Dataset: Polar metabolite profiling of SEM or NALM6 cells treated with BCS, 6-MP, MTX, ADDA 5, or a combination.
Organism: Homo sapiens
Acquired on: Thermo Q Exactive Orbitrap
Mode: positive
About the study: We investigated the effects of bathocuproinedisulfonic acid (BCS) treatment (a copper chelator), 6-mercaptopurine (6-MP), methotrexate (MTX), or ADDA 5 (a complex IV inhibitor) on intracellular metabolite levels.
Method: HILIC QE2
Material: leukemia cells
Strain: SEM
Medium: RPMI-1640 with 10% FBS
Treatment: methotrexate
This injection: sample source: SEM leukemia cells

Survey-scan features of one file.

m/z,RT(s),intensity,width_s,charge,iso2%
198.076,607,2.6e5,19,-,-
611.101,607,2.4e5,13,-,-
339.070,607,2.2e5,7,-,-
150.128,607,2.1e5,45,-,-
223.092,607,2.0e5,56,-,-
205.082,608,1.5e6,15,-,-
158.154,608,5.4e5,103,-,-
450.018,608,3.8e5,23,-,-
256.093,608,1.7e5,18,-,-
245.113,610,1.0e6,15,1,-
391.134,610,4.1e5,35,-,-
321.054,610,4.1e5,16,-,-
262.092,610,2.7e5,18,-,-
299.087,610,2.6e5,20,-,-
191.164,610,2.1e5,28,-,-
143.034,610,1.9e5,22,-,-
118.065,610,1.8e5,22,-,-
642.031,610,1.6e5,15,-,-
788.613,610,1.5e5,22,-,-
307.113,610,1.4e5,15,-,-
302.086,611,1.0e6,12,1,-
773.151,611,7.0e5,12,1,-
259.092,611,5.6e5,13,-,-
215.102,611,5.4e5,20,-,-
184.008,611,4.3e5,23,-,-
625.113,611,3.2e5,12,-,-
965.098,611,2.3e5,12,-,-
166.087,611,1.9e5,15,-,-
270.102,611,1.4e5,18,-,-
433.331,611,1.3e5,23,-,-
310.112,612,7.0e5,19,-,-
72.044,612,6.7e5,7,-,-
192.087,612,3.8e5,22,-,-
212.055,612,2.3e5,35,-,-
178.123,612,2.0e5,53,-,-
124.087,612,1.9e5,76,-,-
338.090,612,1.6e5,12,-,-
167.068,614,1.1e6,16,-,-
113.107,614,1.1e6,437,-,-
405.009,614,5.4e5,16,-,-
341.097,614,2.6e5,22,-,-
347.108,614,2.1e5,32,-,-
90.055,614,1.9e5,63,-,-
437.139,614,1.9e5,13,-,-
359.108,614,1.7e5,16,-,-
630.069,615,1.2e6,13,1,-
185.092,615,8.1e5,57,-,-
265.103,615,6.2e5,38,-,-
74.023,615,4.4e5,13,-,-
385.069,615,3.6e5,15,-,-
292.102,615,3.4e5,13,-,-
324.058,615,3.1e5,12,-,-
652.051,615,2.7e5,16,-,-
393.102,615,2.1e5,25,-,-
222.097,615,2.1e5,25,-,-
487.140,615,1.8e5,10,-,-
380.118,615,1.6e5,18,-,-
338.061,615,1.3e5,12,-,-
166.077,617,1.3e6,15,-,-
177.087,617,1.2e6,25,-,-
303.082,617,8.4e5,23,-,-
415.080,617,7.6e5,34,1,-
166.080,617,7.5e5,16,-,-
305.097,617,6.9e5,28,-,-
429.059,617,6.9e5,16,-,-
185.056,617,3.8e5,25,-,-
615.153,617,3.7e5,13,-,-
426.990,617,3.6e5,15,-,-
235.056,617,3.3e5,23,-,-
148.067,617,2.6e5,16,-,-
384.093,617,2.6e5,20,-,-
197.056,617,2.1e5,20,-,-
103.039,617,2.0e5,31,-,-
422.035,617,1.9e5,12,-,-
392.118,617,1.8e5,12,-,-
97.028,617,1.7e5,15,-,-
137.071,617,1.6e5,37,-,-
174.076,617,1.6e5,32,-,-
282.081,617,1.5e5,28,-,-
260.052,617,1.5e5,9,-,-
332.108,617,1.3e5,10,-,-
224.076,618,1.4e6,28,1,-
266.087,618,1.1e6,47,1,-
88.076,618,1.0e6,671,-,-
365.118,618,6.7e5,20,-,-
276.118,618,5.9e5,18,-,-
178.071,618,4.2e5,37,-,-
323.108,618,3.4e5,22,-,-
463.119,618,3.3e5,16,-,-
449.104,618,3.0e5,26,-,-
452.103,618,3.0e5,22,-,-
431.093,618,2.6e5,28,-,-
175.071,618,2.5e5,28,-,-
182.165,618,2.2e5,146,-,-
125.071,618,2.0e5,109,-,-
139.050,618,1.8e5,47,-,-
181.061,618,1.5e5,28,-,-
383.129,618,1.4e5,19,-,-
149.057,618,1.3e5,15,-,-
387.102,618,1.3e5,9,-,-
